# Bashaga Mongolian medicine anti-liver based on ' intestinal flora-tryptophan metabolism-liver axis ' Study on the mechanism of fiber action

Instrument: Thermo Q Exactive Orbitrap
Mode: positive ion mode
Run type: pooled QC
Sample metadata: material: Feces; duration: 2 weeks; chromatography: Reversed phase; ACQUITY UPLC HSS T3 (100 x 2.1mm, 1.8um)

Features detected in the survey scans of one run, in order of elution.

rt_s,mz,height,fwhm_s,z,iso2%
317,163.1482,8.1e5,11,-,-
317,319.1904,6.1e5,11,-,-
317,390.3584,5.4e5,9,-,-
317,301.2161,5.0e5,15,-,-
317,620.3191,4.9e5,9,-,-
317,169.1225,4.9e5,15,-,-
317,497.3240,3.8e5,9,-,-
317,151.1119,3.8e5,11,-,-
317,205.1589,3.4e5,13,-,-
317,326.3053,3.4e5,7,-,-
317,291.2318,3.3e5,11,-,-
317,430.2633,3.1e5,15,-,-
317,297.2575,2.7e5,13,-,-
317,315.2325,2.6e5,13,-,-
317,208.0606,2.4e5,26,-,-
317,421.2574,2.4e5,13,-,-
317,505.3152,2.0e5,17,-,-
317,255.2109,2.0e5,43,-,-
317,137.0963,1.9e5,11,-,-
317,155.1068,1.9e5,19,-,-
319,617.3309,2.4e6,9,1,-
319,158.1541,2.0e6,9,-,-
319,875.4763,1.2e6,11,1,-
319,223.1695,5.6e5,13,-,-
319,399.3259,4.9e5,17,-,-
319,387.2898,3.8e5,6,-,-
319,411.2717,3.2e5,6,-,-
319,179.1431,2.1e5,13,-,-
322,335.2581,2.6e6,9,-,-
322,317.2477,1.1e6,9,-,-
322,445.3313,5.2e5,28,-,-
322,309.2423,4.5e5,13,-,-
322,329.2325,2.2e5,9,-,-
322,440.2650,2.1e5,11,-,-
322,376.2835,1.8e5,15,-,-
324,407.3271,2.1e6,11,1,-
324,225.1486,1.9e6,9,-,-
324,651.2837,1.5e6,9,1,48
324,455.3159,1.5e6,13,1,-
324,443.3521,1.0e6,11,1,-
324,305.1858,1.0e6,9,-,-
324,923.5005,8.7e5,6,-,-
324,177.1640,8.5e5,11,-,-
324,318.1594,8.4e5,9,-,-
324,658.3274,8.3e5,9,-,-
324,346.6590,6.7e5,6,-,-
324,482.3302,6.5e5,9,1,-
324,421.3461,5.2e5,28,-,-
324,426.3437,3.4e5,11,-,-
324,663.2836,2.7e5,11,-,-
324,401.2687,1.8e5,11,-,-
326,112.0184,2.4e6,132,-,-
326,111.0396,2.2e6,112,-,-
326,328.2847,7.6e5,11,-,-
326,435.3256,5.7e5,13,-,-
326,367.2462,4.5e5,24,-,-
326,746.4163,4.5e5,15,1,-
326,112.5200,3.2e5,24,-,-
326,108.5180,2.4e5,13,-,-
326,463.3053,2.1e5,9,-,-
326,245.1539,1.9e5,15,-,-
328,473.3264,2.4e6,11,1,-
328,330.3002,1.9e6,11,-,-
328,558.3849,1.7e6,13,1,-
328,470.2755,9.2e5,17,1,-
328,167.0705,9.2e5,6,-,-
328,427.1727,6.5e5,9,-,-
328,193.0861,3.0e5,11,-,-
328,751.3708,2.7e5,13,-,-
328,281.2113,2.7e5,9,-,-
328,541.3577,2.6e5,9,-,-
328,563.3385,2.1e5,9,-,-
328,264.2687,2.1e5,11,-,-
328,505.3521,1.9e5,41,-,-
330,457.3677,1.5e6,17,1,-
330,413.2666,6.9e5,9,-,-
330,111.5413,2.5e5,136,-,-
330,401.3392,1.7e5,17,-,-
332,448.3248,1.5e6,11,1,-
332,466.3356,1.0e6,15,1,-
332,258.2794,4.5e5,11,-,-
332,276.6594,2.2e5,15,-,-
332,299.2369,1.7e5,15,-,-
332,128.0892,1.7e5,17,-,-
332,108.0233,1.7e5,26,-,-
334,403.2955,2.2e6,9,1,-
334,443.2885,2.1e6,11,1,-
334,450.4056,1.7e6,11,1,-
334,256.1460,1.3e6,11,2,-
334,501.3209,9.7e5,11,-,-
334,156.1205,7.2e5,80,-,-
334,107.0860,7.2e5,15,-,-
334,277.1800,6.7e5,11,-,-
334,475.2518,4.9e5,11,-,-
334,132.0810,4.8e5,11,-,-
334,285.6454,4.5e5,6,-,-
334,483.3096,3.4e5,15,-,-
334,263.1642,2.5e5,15,-,-
334,447.3102,2.2e5,41,-,-
334,407.2795,2.1e5,9,-,-
334,353.2476,1.8e5,34,-,-
334,349.2374,1.8e5,17,-,-
337,351.3372,1.9e6,6,-,-
337,226.1227,1.9e6,6,-,-
337,172.1697,4.9e5,11,-,-
337,470.3322,4.3e5,11,-,-
337,464.3202,4.2e5,21,1,-
337,399.2129,4.0e5,13,-,-
337,967.6097,3.9e5,9,-,-
337,333.2055,3.8e5,13,-,-
337,405.3123,3.7e5,9,-,-
337,537.3405,1.9e5,11,-,-
339,284.3313,1.9e6,13,1,-
339,337.2521,1.3e6,9,1,-
339,415.2115,1.2e6,11,-,-
339,467.2774,8.4e5,22,1,-
339,485.2884,6.1e5,17,1,-
339,388.3059,6.1e5,19,-,-
339,316.3211,4.5e5,15,-,-
339,383.3278,3.6e5,9,-,-
339,301.2529,2.5e5,15,-,-
339,365.2310,2.2e5,9,-,-
339,199.9756,1.7e5,67,-,-
339,237.1850,1.7e5,28,-,-
339,557.3415,1.7e5,9,-,-
339,533.3458,1.7e5,24,-,-
341,356.2796,2.2e6,7,-,-
341,572.3643,1.3e6,13,1,-
341,389.2687,1.2e6,11,1,-
341,261.2215,7.9e5,9,-,-
341,369.3478,7.3e5,9,-,-
341,313.2737,7.0e5,22,1,-
341,449.2662,5.8e5,19,1,-
341,240.2687,3.8e5,13,-,-
341,243.2110,3.0e5,13,-,-
341,577.3182,2.8e5,11,-,-
341,507.2698,2.7e5,17,-,-
341,513.3191,2.5e5,26,-,-
341,387.1994,2.4e5,13,-,-
343,421.3069,2.0e6,26,1,-
343,582.3430,1.3e6,9,-,-
343,335.2194,1.2e6,19,1,-
343,382.2438,1.2e6,13,1,-
343,245.2265,1.1e6,17,-,-
343,332.3160,5.8e5,11,-,-
343,307.2633,5.0e5,13,-,-
343,179.1433,3.8e5,17,-,-
343,540.2653,3.8e5,9,-,-
343,329.2478,2.9e5,15,-,-
343,165.1277,2.7e5,15,-,-
343,211.1695,2.4e5,15,-,-
343,151.1120,2.4e5,34,-,-
343,197.1538,2.1e5,15,-,-
343,555.3374,1.9e5,9,-,-
343,169.1225,1.8e5,15,-,-
345,281.2477,2.5e6,17,1,-
345,406.3432,1.3e6,9,-,-
345,284.2950,1.2e6,11,1,-
345,330.2641,1.1e6,15,-,-
345,385.2376,9.0e5,9,-,-
345,750.4034,7.5e5,9,-,-
345,489.2311,7.2e5,9,-,-
345,272.2949,7.1e5,17,-,-
345,175.1484,4.5e5,17,-,-
345,531.3301,2.0e5,32,-,-
345,298.2743,1.7e5,9,-,-
345,444.3193,1.7e5,30,-,-
347,441.3731,2.2e6,9,1,-
347,423.3626,1.4e6,9,1,-
347,407.3312,9.4e5,11,1,-
347,415.3210,7.4e5,28,1,-
347,317.2479,7.4e5,9,-,-
347,367.2998,7.0e5,9,-,-
347,554.2813,5.7e5,15,-,-
347,203.1797,4.9e5,13,-,-
347,642.3694,4.0e5,24,-,-
347,311.6983,3.5e5,6,-,-
347,217.1955,2.4e5,15,-,-
347,231.1747,1.9e5,15,-,-
349,441.3371,1.6e6,11,1,-
349,333.1675,1.2e6,9,-,-
349,237.1124,8.0e5,9,-,-
349,189.1640,7.7e5,11,-,-
349,209.1175,7.4e5,9,-,-
349,255.1229,7.1e5,9,-,-
349,177.1640,6.8e5,11,-,-
349,293.1749,5.4e5,9,-,-
349,492.3537,4.4e5,9,-,-
349,245.1538,4.4e5,13,-,-
349,207.1746,4.1e5,15,-,-
349,369.2618,3.7e5,19,-,-
349,193.1590,3.5e5,19,-,-
349,429.3368,3.4e5,22,-,-
349,261.1851,2.7e5,17,-,-
349,219.1382,2.3e5,13,-,-
349,199.1484,2.1e5,19,-,-
349,289.2528,1.9e5,9,-,-
349,515.3359,1.8e5,56,-,-
352,375.2898,2.7e6,9,1,-
352,339.2679,1.3e6,15,1,-
352,466.3358,1.1e6,9,-,-
352,716.3696,1.1e6,13,1,-
352,317.2689,9.8e5,15,-,-
352,410.2175,6.5e5,9,-,-
352,304.3001,5.9e5,9,-,-
352,411.3261,4.7e5,17,-,-
352,721.3250,4.2e5,15,-,-
352,426.4050,4.1e5,9,-,-
352,377.3205,3.2e5,9,-,-
352,239.1433,2.7e5,13,-,-
352,671.4125,2.5e5,6,-,-
352,327.0084,2.4e5,9,-,-
352,248.1490,2.1e5,24,-,-
352,199.1695,2.1e5,17,-,-
352,321.2578,1.8e5,11,-,-
354,669.4910,2.2e6,6,-,-
354,647.5091,2.0e6,9,1,7
354,408.2514,1.6e6,9,1,-
354,448.2438,1.3e6,9,-,-
354,285.2425,9.6e5,9,-,-
354,122.5475,9.3e5,196,-,-
354,453.3365,8.2e5,15,-,-
354,335.2581,7.4e5,11,-,-
354,401.2326,5.0e5,11,-,-
354,464.3203,3.7e5,9,-,-
354,804.4586,3.7e5,17,1,-
354,296.2952,2.6e5,19,-,-
354,809.4134,2.0e5,11,-,-
354,441.2254,2.0e5,9,-,-
354,603.3646,2.0e5,32,-,-
356,139.0181,8.1e5,231,-,-
356,112.5201,2.7e5,15,-,-
356,411.3601,2.6e5,24,-,-
358,418.3317,2.3e6,9,-,-
358,266.2844,1.3e6,9,-,-
358,459.3475,9.5e5,11,1,-
358,343.2635,8.8e5,9,-,-
358,487.3420,6.6e5,11,-,-
358,270.2794,6.0e5,13,-,-
358,528.3173,5.8e5,21,1,-
358,598.3372,5.2e5,13,-,-
358,427.3567,5.1e5,34,1,-
358,449.3361,4.3e5,6,-,-
358,289.1799,3.6e5,9,-,-
358,532.3685,3.2e5,17,-,-
358,307.2269,3.0e5,13,-,-
360,337.2525,1.6e6,9,-,-
360,468.3086,1.4e6,9,-,-
360,575.4896,1.2e6,9,1,-
360,438.2618,1.0e6,11,-,-
360,505.4118,8.0e5,9,-,-
360,616.4262,7.9e5,15,1,-
360,407.3024,6.4e5,9,-,-
360,344.3164,6.0e5,11,-,-
360,370.2954,5.4e5,11,-,-
360,573.3178,4.5e5,15,-,-
360,327.2685,4.3e5,11,-,-
360,110.5222,4.2e5,41,-,-
360,351.2532,4.0e5,17,-,-
360,247.1406,3.7e5,9,-,-
360,604.3250,3.1e5,11,-,-
360,393.3144,2.6e5,21,-,-
360,503.3712,2.6e5,24,-,-
360,428.3245,1.9e5,32,-,-
360,201.2350,1.8e5,49,-,-
362,409.3429,2.6e6,11,1,-
362,457.3680,2.2e6,9,1,-
362,421.3465,1.8e6,9,1,-
362,358.2952,1.5e6,11,-,-
362,582.3427,1.1e6,9,-,-
362,146.0602,7.9e5,13,-,-
362,192.0656,4.0e5,13,-,-
362,328.3212,3.9e5,11,-,-
362,161.0963,2.9e5,11,-,-
365,111.0396,2.2e6,140,-,-
365,714.4939,1.9e6,6,-,-
365,305.2113,8.9e5,6,-,-
365,389.3163,8.0e5,6,-,-
365,162.0551,7.7e5,15,-,-
365,208.0607,5.6e5,21,-,-
365,476.2780,3.7e5,9,-,-
367,446.2540,2.4e6,11,-,-
367,135.0807,2.4e6,11,-,-
367,295.2270,2.3e6,17,1,-
367,346.3317,1.5e6,9,-,-
367,295.1179,1.1e6,6,-,-
367,397.2012,1.0e6,6,-,-
367,533.2933,7.1e5,11,-,-
367,347.2217,6.2e5,9,-,-
367,107.0860,4.4e5,9,-,-
367,503.2841,4.1e5,6,-,-
367,153.0112,4.0e5,211,-,-
367,133.0650,3.7e5,6,-,-
367,112.5200,2.7e5,9,-,-
367,661.4055,2.5e5,24,-,-
367,511.3109,2.4e5,13,-,-
367,339.2896,2.2e5,26,-,-
367,457.2556,2.1e5,26,-,-
367,483.3158,1.9e5,9,-,-
369,518.3248,8.7e5,11,1,-
369,353.2689,5.9e5,6,-,-
369,319.1904,5.7e5,9,-,-
369,452.4213,4.8e5,11,-,-
369,323.2581,4.7e5,17,-,-
369,700.5148,3.3e5,11,1,-
369,250.1565,2.3e5,11,-,-
371,374.3631,1.8e6,7,-,-
371,469.3315,7.9e5,11,-,-
371,584.4311,7.2e5,11,1,-
371,473.3632,6.5e5,11,1,-
371,144.0657,5.9e5,11,-,-
371,917.4876,4.5e5,13,-,-
371,353.2478,3.3e5,26,-,-
371,499.3400,3.0e5,32,-,-
371,411.2894,3.0e5,15,-,-
371,451.3212,2.8e5,9,-,-
371,412.2545,1.7e5,28,-,-
373,390.3216,2.0e6,13,-,-
373,295.1908,9.9e5,7,-,-
373,448.3251,5.8e5,9,-,-
373,445.3049,5.7e5,17,1,-
373,598.3073,4.9e5,11,-,-
373,332.1987,4.2e5,9,-,-
373,154.0052,2.5e5,144,-,-
373,151.0756,2.3e5,19,-,-
373,515.2762,2.2e5,22,-,-
375,630.4060,1.0e6,15,1,-
375,525.3071,4.0e5,9,-,-
375,268.3001,3.8e5,13,-,-
375,470.2521,3.5e5,9,-,-
375,449.3268,3.2e5,13,-,-
375,547.2907,3.1e5,9,-,-
375,635.3614,2.7e5,9,-,-
375,225.0297,2.4e5,35,-,-
377,455.3523,1.4e6,19,1,-
377,774.4119,9.7e5,13,1,-
377,612.3230,9.5e5,19,1,-
377,424.3427,8.1e5,9,-,-
377,437.3417,7.1e5,22,1,-
377,547.2724,6.8e5,9,-,-
377,410.2672,5.5e5,9,-,-
377,281.2953,5.1e5,11,-,-
377,200.2278,4.5e5,67,-,-
377,779.3668,3.9e5,13,-,-
377,225.1487,3.6e5,17,-,-
377,261.2216,3.5e5,17,-,-
377,700.4114,3.5e5,24,-,-
377,257.1150,3.4e5,6,-,-
377,333.2047,2.6e5,11,-,-
377,112.5198,2.4e5,17,-,-
377,617.2781,2.3e5,17,-,-
377,130.1542,1.9e5,75,-,-
380,367.2999,1.4e6,9,1,-
380,461.3634,1.2e6,9,-,-
380,251.1644,1.1e6,11,-,-
380,235.1332,9.8e5,13,-,-
380,405.3116,7.0e5,13,1,-
380,445.2783,5.4e5,11,-,-
380,325.2738,4.6e5,9,-,-
380,399.2900,3.6e5,11,-,-
380,242.2844,3.1e5,22,-,-
380,375.2525,1.8e5,26,-,-
382,413.3421,1.1e6,11,1,-
382,105.0341,9.1e5,9,-,-
382,233.1539,8.5e5,9,-,-
382,247.1697,7.3e5,9,-,-
382,173.1328,5.1e5,13,-,-
382,187.1485,4.5e5,11,-,-
382,377.3202,4.4e5,11,-,-
382,429.3000,3.7e5,22,-,-
382,219.1382,3.6e5,17,-,-
382,145.1014,3.5e5,15,-,-
382,344.3162,3.0e5,15,-,-
382,466.3330,2.6e5,13,-,-
382,265.1801,2.6e5,39,-,-
382,464.3203,2.4e5,15,-,-
382,513.3196,2.1e5,43,-,-
382,181.0650,2.0e5,11,-,-
384,177.1641,2.1e6,11,-,-
384,473.3267,2.0e6,9,1,-
384,494.3249,1.5e6,9,1,-
384,189.1640,8.3e5,13,-,-
384,463.3426,7.1e5,17,-,-
384,395.3315,5.2e5,13,1,-
384,401.3422,5.1e5,13,-,-
384,409.3106,4.2e5,11,-,-
384,301.2934,3.7e5,11,-,-
384,367.2465,3.4e5,30,-,-
384,495.3086,3.0e5,22,1,-
384,327.2533,3.0e5,13,-,-
384,424.3652,2.9e5,20,-,-
384,501.3558,2.1e5,32,-,-
384,474.2601,2.0e5,9,-,-
384,415.2844,1.9e5,15,-,-
386,385.3428,2.0e6,9,-,-
386,356.3526,2.0e6,9,-,-
386,230.0637,1.6e6,9,-,-
386,407.3312,1.5e6,15,1,-
386,335.2196,1.1e6,24,1,-
386,249.1852,7.6e5,9,-,-
